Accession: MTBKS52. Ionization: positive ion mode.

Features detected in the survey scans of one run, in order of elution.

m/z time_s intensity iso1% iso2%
1161.295 231 4.1e1 - -
158.004 231 2.5e1 - -
139.027 232 8.1e0 - -
115.962 232 6.1e0 - -
440.105 233 3.0e1 - -
169.982 233 1.2e1 - -
177.055 233 1.2e1 - -
331.061 233 9.4e0 - -
143.958 233 8.1e0 - -
618.062 234 4.1e1 - -
427.176 234 7.1e0 - -
619.588 234 6.1e0 - -
434.267 235 1.7e1 - -
167.139 236 1.0e1 - -
139.988 236 9.1e0 - -
609.147 236 3.8e1 - -
143.953 237 6.1e0 - -
128.953 237 3.7e1 - -
100.507 238 9.1e0 - -
727.199 239 3.6e1 - -
158.005 239 3.0e1 - -
141.960 240 4.2e1 - -
186.956 240 3.5e1 - -
115.965 240 1.6e1 - -
112.016 240 1.3e1 - -
159.960 241 8.1e0 - -
130.008 242 1.8e1 - -
171.997 242 7.1e0 - -
186.960 244 2.5e1 - -
1747.376 244 4.9e1 - -
659.085 244 3.7e1 - -
330.553 244 2.8e1 - -
618.563 244 2.4e1 - -
1186.211 244 2.1e1 - -
331.554 244 1.8e1 - -
885.659 244 8.1e0 - -
900.628 245 2.8e1 100 -
1153.256 245 2.8e1 54 -
549.147 245 2.3e1 - -
564.167 245 1.7e1 - -
